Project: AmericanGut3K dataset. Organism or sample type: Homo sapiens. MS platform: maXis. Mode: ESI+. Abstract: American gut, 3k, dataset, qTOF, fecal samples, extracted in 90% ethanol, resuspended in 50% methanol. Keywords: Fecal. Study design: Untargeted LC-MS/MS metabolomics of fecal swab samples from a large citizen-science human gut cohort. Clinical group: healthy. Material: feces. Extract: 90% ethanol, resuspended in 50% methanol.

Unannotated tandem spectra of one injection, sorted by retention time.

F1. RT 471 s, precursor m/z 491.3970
89.061 11
155.094 7
195.104 8
206.157 7
277.217 7
297.280 100
298.281 9
298.312 7
377.179 12
433.248 12
489.304 7
489.396 11
489.444 12
491.394 7

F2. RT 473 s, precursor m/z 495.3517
83.082 7
89.058 18
114.057 10
121.102 6
123.095 6
133.086 18
195.143 6
213.073 7
311.295 100
312.290 14
475.368 6
493.211 7
493.349 10
493.397 10

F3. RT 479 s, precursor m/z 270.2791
79.053 4
109.101 5
121.097 3
127.113 4
191.184 4
226.218 4
270.280 100

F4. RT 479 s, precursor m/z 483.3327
117.116 10
147.077 9
161.132 16
225.222 10
301.100 13
347.345 11
386.379 12
413.387 12
464.390 100
465.393 23
480.351 13
481.278 23
481.382 28
483.330 67

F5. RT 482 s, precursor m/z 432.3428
98.984 28
120.080 44
131.047 6
149.064 6
165.089 20
166.087 100
167.098 15
197.010 6
283.264 6
311.295 70
312.293 14
313.304 7
419.346 6
430.397 9

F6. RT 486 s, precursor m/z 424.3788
83.075 5
86.097 49
93.071 12
128.059 5
132.101 100
133.103 6
144.081 6
163.145 5
212.126 4
227.170 5
404.409 5
406.365 10
409.351 6
424.381 50

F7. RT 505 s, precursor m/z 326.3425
83.087 3
85.099 3
89.062 4
96.124 4
100.074 3
167.158 3
170.107 3
186.136 3
229.199 3
267.270 3
284.300 5
285.301 13
324.326 7
326.343 100

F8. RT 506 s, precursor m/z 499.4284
98.985 12
116.069 11
161.135 9
162.907 6
257.187 6
452.303 6
452.417 8
455.176 7
456.413 7
465.386 7
481.389 7
482.422 12
497.378 54
499.424 100

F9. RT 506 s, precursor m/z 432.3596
98.983 17
151.074 12
152.082 8
164.083 21
176.083 4
189.091 9
190.099 5
191.106 100
192.110 15
414.356 9
432.360 94

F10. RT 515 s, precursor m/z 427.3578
81.071 8
107.083 6
120.083 5
121.098 6
135.118 7
137.058 6
165.091 6
189.165 5
253.195 6
275.274 8
425.329 11
425.358 15
425.397 10
427.356 100

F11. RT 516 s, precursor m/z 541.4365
117.092 15
142.027 9
277.217 9
397.386 14
414.418 8
495.453 12
498.417 8
513.473 10
538.452 12
538.535 9
538.579 12
539.450 9
539.551 10
541.435 100

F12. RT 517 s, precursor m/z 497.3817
87.045 3
89.059 5
98.984 8
99.115 4
109.100 5
140.067 4
283.177 3
494.415 3
494.453 4
494.537 9
494.571 15
495.434 4
495.574 14
497.380 100

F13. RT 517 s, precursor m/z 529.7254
99.079 24
117.093 94
130.089 17
137.106 15
146.111 33
175.131 100
204.158 14
224.240 16
233.173 38
236.238 62
339.321 17
514.466 34
527.381 30
527.423 25

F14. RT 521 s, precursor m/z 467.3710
84.080 2
98.984 2
122.082 2
123.114 2
214.214 2
228.229 2
236.233 2
301.065 2
446.369 3
451.469 2
452.446 8
465.371 2
465.397 3
467.371 100

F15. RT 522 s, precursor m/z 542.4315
114.053 5
130.085 15
133.099 4
135.115 4
147.117 8
161.134 4
201.169 4
386.377 70
387.379 17
388.386 4
525.405 16
526.406 7
540.543 8
542.432 100

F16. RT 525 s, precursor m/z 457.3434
107.087 6
135.063 6
149.097 8
165.160 7
181.072 7
187.148 6
285.229 7
397.380 11
428.338 6
438.327 10
443.365 6
455.335 14
455.397 7
457.346 100

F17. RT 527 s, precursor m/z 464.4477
111.114 10
149.131 10
208.217 19
223.064 30
225.043 25
236.238 100
237.243 22
252.267 13
264.268 66
265.281 14
282.281 11
446.438 19
447.445 13
464.451 77

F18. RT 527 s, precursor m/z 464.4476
98.983 19
208.210 26
223.065 19
236.239 100
254.250 27
264.269 89
265.267 19
268.292 17
282.285 21
299.074 23
321.284 21
446.429 38
448.351 27
462.417 24

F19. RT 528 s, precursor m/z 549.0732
77.060 9
108.086 8
117.090 100
133.086 8
146.112 23
175.132 87
176.134 11
233.173 39
291.220 16
505.434 8
529.507 9
546.459 17
547.444 9
547.514 16

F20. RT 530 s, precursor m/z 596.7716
86.058 75
95.085 27
102.076 38
108.083 27
117.092 61
153.090 28
175.132 57
214.105 50
233.176 100
279.232 41
281.243 28
299.259 73
310.317 23
559.470 27

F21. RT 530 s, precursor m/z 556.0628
81.030 16
99.079 12
115.075 14
117.090 100
124.085 37
175.132 59
186.125 33
215.144 23
233.176 34
244.167 16
253.199 13
271.207 13
291.221 10
554.465 13

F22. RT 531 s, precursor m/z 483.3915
173.179 5
206.123 6
222.039 6
379.343 5
439.414 19
440.404 8
463.415 7
464.389 21
464.456 6
465.385 7
480.386 17
480.552 9
481.385 9
483.394 100

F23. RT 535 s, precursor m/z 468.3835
131.090 7
147.113 8
233.194 6
237.162 7
275.279 6
330.323 7
369.347 8
420.361 19
421.354 13
466.321 11
466.369 88
466.416 10
466.537 57
468.379 100

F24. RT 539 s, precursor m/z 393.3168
83.084 5
131.085 4
166.076 3
195.124 4
199.111 3
209.136 5
214.138 4
215.139 3
226.140 3
267.172 4
268.182 37
269.185 12
391.338 5
393.317 100

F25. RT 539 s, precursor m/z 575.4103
81.030 25
117.090 100
123.117 19
157.103 19
175.133 81
186.123 32
215.148 26
233.175 26
244.167 28
279.229 17
559.468 48
561.488 70
573.363 22
575.408 32

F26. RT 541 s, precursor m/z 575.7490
81.031 28
117.091 100
175.132 85
176.137 15
186.124 55
215.148 16
233.176 34
244.171 23
279.232 19
291.217 17
389.245 14
415.356 14
559.484 21
561.487 43

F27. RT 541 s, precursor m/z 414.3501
85.091 4
122.072 4
150.066 11
151.075 63
152.080 17
163.112 6
164.082 7
173.095 4
176.085 5
177.095 5
191.107 18
395.370 8
412.368 7
414.348 100

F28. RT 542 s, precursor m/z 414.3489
109.101 4
119.085 3
123.079 7
150.070 15
151.075 81
152.079 8
166.092 3
177.091 6
191.109 13
204.112 4
395.368 8
412.368 10
412.400 3
414.348 100

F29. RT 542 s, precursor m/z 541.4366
114.056 15
130.086 11
264.270 7
270.279 19
283.270 7
386.376 41
387.383 19
506.493 17
524.506 47
525.500 10
538.531 7
539.461 16
539.527 7
541.436 100

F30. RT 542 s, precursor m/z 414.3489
119.084 2
150.068 7
151.076 40
152.079 7
165.091 2
173.134 3
175.076 2
177.089 2
191.108 12
192.108 3
395.364 4
396.369 3
412.365 3
414.350 100

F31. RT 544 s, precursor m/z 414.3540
79.019 9
85.099 8
97.100 8
113.055 8
151.076 40
153.052 12
159.111 9
177.090 19
178.095 9
188.149 9
191.105 20
412.365 35
412.427 10
414.350 100

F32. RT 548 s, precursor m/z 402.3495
84.089 3
109.100 5
119.084 3
136.055 14
137.059 30
138.065 25
150.067 4
163.129 4
164.079 6
177.088 30
290.240 3
400.310 4
400.369 10
402.351 100

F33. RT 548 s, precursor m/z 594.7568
81.030 18
117.089 100
163.147 10
175.131 63
176.138 10
186.128 13
215.145 33
233.173 25
244.164 26
291.220 16
310.311 24
311.297 16
389.252 13
591.469 11

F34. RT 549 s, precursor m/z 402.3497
97.100 1
136.052 7
137.059 26
138.066 10
149.095 1
150.067 4
151.075 1
163.075 2
177.092 22
178.096 2
191.103 3
400.315 1
400.364 2
402.350 100

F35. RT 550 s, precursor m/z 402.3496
121.063 1
136.053 6
137.059 18
138.066 10
149.097 1
150.068 2
151.073 1
163.075 3
177.091 14
178.095 2
191.107 2
192.111 1
400.369 1
402.350 100

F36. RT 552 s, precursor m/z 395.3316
97.063 9
109.064 5
121.098 5
125.135 6
159.114 5
161.138 6
173.096 8
321.825 5
378.325 5
379.331 5
393.211 7
393.321 6
393.350 6
395.332 100

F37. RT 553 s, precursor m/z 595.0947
81.032 25
87.043 29
99.079 13
115.073 15
117.091 100
118.094 17
146.113 17
175.133 53
186.126 59
233.178 66
273.186 19
291.221 28
310.314 28
562.556 19

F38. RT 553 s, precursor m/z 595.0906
81.029 18
99.079 20
117.090 100
118.093 16
146.114 18
175.134 46
186.124 32
215.145 13
233.172 39
244.164 12
273.187 16
291.219 28
298.309 10
578.548 32

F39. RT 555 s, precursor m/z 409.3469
83.084 10
95.083 13
98.983 24
123.119 19
131.084 6
145.103 6
180.116 7
229.155 8
238.774 7
255.223 7
271.200 8
407.286 7
407.340 17
409.351 100

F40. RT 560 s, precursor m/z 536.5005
100.077 7
224.236 6
236.237 100
237.241 8
254.245 5
255.246 6
262.254 7
264.269 16
282.281 33
500.480 7
518.496 63
519.495 19
533.485 5
534.558 5

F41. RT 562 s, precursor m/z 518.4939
130.086 100
236.239 78
237.243 20
254.250 14
262.257 14
264.266 11
282.281 10
497.422 12
515.317 10
515.365 23
515.402 41
516.358 23
516.446 58
518.498 68

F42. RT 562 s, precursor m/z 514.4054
83.082 7
128.071 15
130.067 8
130.086 31
198.090 7
236.239 14
254.246 8
264.264 8
270.277 12
493.485 12
494.495 18
495.497 8
512.508 33
514.411 100

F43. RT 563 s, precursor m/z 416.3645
150.066 14
151.075 94
152.080 9
177.092 7
191.106 16
414.373 17
416.365 100

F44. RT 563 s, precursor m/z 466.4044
79.023 4
84.043 6
109.062 5
151.143 4
175.098 6
241.147 4
283.223 4
347.322 4
385.351 28
386.302 4
386.348 23
387.350 9
464.355 8
466.405 100

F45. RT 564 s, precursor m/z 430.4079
109.099 14
137.058 24
147.080 15
151.075 32
165.091 47
166.105 16
167.070 100
168.074 16
177.091 16
201.164 17
385.346 47
386.350 77
387.354 74
428.387 67

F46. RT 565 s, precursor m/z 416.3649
123.079 2
150.067 7
151.075 53
152.079 8
177.090 4
191.106 12
205.122 4
416.365 100

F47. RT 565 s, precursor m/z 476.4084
85.102 5
98.984 100
151.075 7
165.058 5
167.069 12
267.169 21
277.299 5
431.353 81
432.356 24
435.366 17
436.371 8
473.306 14
473.395 5
474.363 5

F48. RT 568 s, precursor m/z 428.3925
83.085 7
149.095 7
151.077 6
163.117 9
165.090 71
179.108 6
191.108 7
203.173 6
228.177 6
237.160 6
275.202 6
289.217 10
426.381 11
428.389 100

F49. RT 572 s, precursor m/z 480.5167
96.040 4
98.984 22
123.118 4
132.103 5
133.108 5
143.079 5
228.235 6
257.265 4
318.831 4
439.388 4
459.794 4
478.411 5
478.442 6
480.513 100

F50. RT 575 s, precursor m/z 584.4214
128.068 6
211.108 7
247.245 9
265.255 17
282.276 6
283.264 56
284.272 12
523.400 9
540.431 100
541.433 30
542.442 7
581.441 8
582.542 19
584.419 40

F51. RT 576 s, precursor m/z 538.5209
87.043 7
238.254 13
256.262 34
257.267 12
266.285 12
282.279 41
284.297 18
299.301 7
503.504 8
520.506 96
521.510 29
536.443 21
536.578 29
538.522 100

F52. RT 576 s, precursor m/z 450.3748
135.118 3
163.073 5
165.091 6
183.173 3
188.107 4
217.204 3
232.211 3
259.155 3
297.206 3
402.423 3
430.382 3
447.389 3
448.405 3
450.374 100

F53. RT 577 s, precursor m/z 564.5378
262.255 34
263.233 14
266.282 28
280.262 14
282.282 20
284.294 35
527.493 17
544.508 40
545.494 32
546.523 97
547.519 23
548.533 20
562.318 15
564.533 100

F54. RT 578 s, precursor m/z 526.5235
107.869 11
242.249 20
252.267 15
255.311 10
270.286 12
280.296 14
284.293 40
303.311 14
508.508 93
509.511 36
510.504 9
523.434 17
524.427 22
526.524 100

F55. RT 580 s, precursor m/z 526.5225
114.053 10
242.251 12
256.256 5
266.281 11
270.282 6
284.297 23
490.501 6
506.400 5
508.511 84
509.506 14
523.429 23
523.603 16
524.358 7
526.520 100

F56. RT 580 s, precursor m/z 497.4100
98.983 18
123.054 2
245.165 3
267.170 3
353.261 3
435.363 3
465.379 4
466.390 4
494.402 4
494.564 8
495.301 3
495.428 5
495.563 3
497.410 100

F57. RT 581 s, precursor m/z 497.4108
98.984 22
114.058 2
261.196 2
267.174 5
435.355 3
457.336 4
465.392 3
466.385 5
494.402 3
494.561 18
495.391 3
495.427 5
495.573 10
497.410 100

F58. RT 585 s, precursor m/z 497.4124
98.984 12
121.102 2
137.068 2
259.183 3
267.177 3
457.342 4
465.382 10
466.384 3
481.436 2
494.406 6
494.565 15
495.402 5
495.569 7
497.410 100

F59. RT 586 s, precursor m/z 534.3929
120.043 9
135.116 6
147.114 6
162.136 5
254.245 5
264.269 5
282.277 14
283.284 4
333.254 4
369.354 8
531.387 20
532.311 6
532.397 7
534.394 100

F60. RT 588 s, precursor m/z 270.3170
85.102 4
121.099 5
254.251 4
270.317 100

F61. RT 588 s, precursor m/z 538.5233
87.042 7
236.237 7
250.256 7
252.266 15
264.269 88
265.270 35
282.277 59
284.293 8
502.501 15
520.509 100
521.517 36
522.510 8
536.446 15
536.576 29

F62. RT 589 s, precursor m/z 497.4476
98.983 14
369.354 8
384.359 8
386.377 43
387.382 13
435.365 8
469.456 11
470.456 8
494.439 7
494.561 18
495.434 7
495.518 6
495.570 7
497.447 100

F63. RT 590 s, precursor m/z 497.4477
98.984 5
175.150 3
384.367 3
386.378 35
387.383 12
452.419 3
469.450 25
470.452 8
471.456 3
494.434 4
494.570 4
495.438 3
495.569 4
497.447 100

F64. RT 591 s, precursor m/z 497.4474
98.983 4
147.119 2
161.133 3
369.350 2
384.362 8
386.379 31
387.381 8
469.451 27
470.454 9
480.417 2
494.439 3
494.573 3
495.573 2
497.446 100

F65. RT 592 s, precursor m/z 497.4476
109.100 3
121.102 5
267.173 3
369.352 3
384.360 3
386.381 38
387.383 9
457.342 3
469.455 20
470.453 8
471.470 3
481.425 4
495.567 3
497.447 100

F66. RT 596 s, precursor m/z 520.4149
84.044 5
130.085 4
134.058 5
264.269 9
269.731 3
282.280 4
386.382 6
490.421 3
502.405 4
503.396 6
517.344 6
517.416 35
518.420 26
520.415 100

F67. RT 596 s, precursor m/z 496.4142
87.043 16
98.983 23
384.364 15
385.360 11
386.382 100
387.384 19
469.453 44
470.456 19
478.398 17
493.436 11
493.551 11
494.400 15
494.565 71
496.420 56

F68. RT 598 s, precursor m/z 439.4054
77.009 3
87.043 2
98.983 8
127.151 2
214.254 2
285.232 2
403.334 2
432.234 2
436.281 2
436.393 2
437.197 2
437.236 6
437.392 2
439.404 100

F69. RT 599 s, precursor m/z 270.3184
85.100 14
95.086 5
147.047 5
186.176 6
270.315 100

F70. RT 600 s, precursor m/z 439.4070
83.082 2
87.045 1
98.983 11
100.987 2
185.154 2
303.120 3
307.793 2
339.288 2
353.426 2
437.189 5
437.234 7
437.402 4
437.833 2
439.405 100

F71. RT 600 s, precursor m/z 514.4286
95.085 21
128.072 16
130.087 100
256.262 15
369.360 14
370.350 20
379.189 14
470.433 39
471.442 24
496.412 64
498.427 15
511.421 28
512.421 36
514.424 95

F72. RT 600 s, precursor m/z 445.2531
109.099 16
123.115 14
135.080 14
177.078 15
190.121 18
191.150 14
220.098 13
341.191 28
354.244 16
399.238 47
427.315 14
428.382 19
443.296 37
443.337 100

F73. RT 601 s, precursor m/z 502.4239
116.069 100
117.073 15
335.210 16
399.244 42
403.040 25
456.423 23
457.063 22
457.277 17
458.275 23
486.405 34
499.347 23
500.415 42
500.446 22
502.428 79

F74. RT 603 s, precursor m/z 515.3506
128.107 10
130.064 6
130.087 74
135.126 7
166.173 8
175.093 8
267.174 8
385.358 11
386.386 15
489.421 8
512.495 13
513.395 15
513.449 20
515.357 100

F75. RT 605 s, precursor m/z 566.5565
254.283 17
264.270 20
266.282 25
282.280 62
283.277 21
284.294 51
285.296 15
310.312 43
546.526 47
547.532 20
548.539 56
549.546 33
563.525 27
566.554 100

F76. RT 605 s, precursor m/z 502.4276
116.073 100
117.074 21
152.103 21
189.167 17
204.138 19
233.182 14
247.243 14
267.142 14
350.897 26
442.407 15
454.411 17
457.273 33
458.309 19
499.354 17

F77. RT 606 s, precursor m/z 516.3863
84.078 10
119.082 11
130.084 65
131.087 14
187.151 9
282.139 9
369.359 10
402.397 10
414.377 10
469.371 9
470.438 16
471.440 9
514.432 17
516.383 100

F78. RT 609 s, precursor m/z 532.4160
119.093 6
135.117 9
161.134 7
172.863 5
264.266 14
265.277 5
270.281 8
333.287 5
370.370 5
387.363 9
398.376 6
484.402 5
485.310 7
532.416 100

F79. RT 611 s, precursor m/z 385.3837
93.065 16
95.083 12
130.039 17
149.135 11
273.240 12
275.259 11
287.752 15
303.314 15
309.822 16
325.403 16
338.341 26
341.203 32
383.280 21
383.341 100

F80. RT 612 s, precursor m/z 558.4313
87.042 100
123.117 32
159.122 42
237.225 34
270.239 33
283.264 52
311.296 86
543.676 39
555.464 55
556.367 56
556.433 66
556.499 68
556.527 71
558.436 73

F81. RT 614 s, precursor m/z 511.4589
85.103 16
99.078 13
107.047 13
130.085 27
133.087 14
197.247 18
397.339 13
400.391 21
462.388 13
462.409 15
484.469 13
508.332 16
508.416 37
511.462 100

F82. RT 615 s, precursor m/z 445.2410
95.085 5
111.120 7
265.252 7
353.223 4
363.271 5
372.220 3
399.252 10
400.246 7
401.248 4
417.251 4
443.295 20
443.418 6
445.242 100

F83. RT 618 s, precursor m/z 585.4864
99.084 7
173.130 20
187.144 7
235.156 9
283.285 8
307.272 13
312.277 8
416.420 7
437.404 7
479.442 9
568.507 9
582.363 23
582.866 9
585.489 100

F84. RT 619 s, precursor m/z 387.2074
133.082 35
135.077 26
167.062 30
168.075 24
264.836 22
295.189 30
341.193 100
346.182 21
371.370 22
372.377 36
379.957 23
385.259 99
385.348 55

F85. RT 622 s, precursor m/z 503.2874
84.909 3
116.069 35
138.137 4
170.100 5
227.203 3
232.139 4
242.114 4
341.182 4
456.411 10
457.272 4
501.342 17
501.378 16
501.439 4
503.282 100

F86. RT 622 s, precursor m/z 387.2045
109.101 4
171.078 5
182.193 5
207.213 3
295.184 7
341.205 4
371.371 5
385.253 17
385.358 10
387.200 100

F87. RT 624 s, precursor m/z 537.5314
112.126 11
125.136 10
281.294 25
281.892 10
282.280 100
283.277 14
299.300 20
354.266 10
490.851 11
534.390 9
534.433 38
534.554 15
535.456 15
537.533 69

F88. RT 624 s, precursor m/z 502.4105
116.070 100
161.138 20
240.079 17
311.298 19
327.301 16
399.239 24
456.438 30
457.266 24
458.298 19
486.399 25
499.406 22
500.131 17
500.399 18
500.443 32

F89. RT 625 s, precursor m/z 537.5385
97.100 5
108.085 6
161.121 5
281.299 33
282.279 100
283.285 28
299.305 26
311.299 7
381.802 5
518.421 5
534.429 13
535.357 6
535.434 14
537.532 62

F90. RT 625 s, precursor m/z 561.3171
121.029 6
294.243 10
406.349 7
436.211 8
457.281 7
458.266 7
503.441 10
540.466 8
544.411 7
549.351 8
558.401 8
558.484 17
559.385 100
559.517 90

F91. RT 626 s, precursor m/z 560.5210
87.041 3
123.043 3
144.103 3
157.102 3
251.134 3
292.097 3
299.281 3
456.422 4
515.315 11
539.508 3
557.429 3
557.566 5
558.489 14
560.520 100

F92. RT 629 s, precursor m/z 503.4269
106.067 17
116.070 100
149.136 20
163.146 15
339.288 15
399.231 30
438.493 14
450.480 19
456.421 22
457.272 17
501.345 16
501.399 14
501.478 25
503.431 59
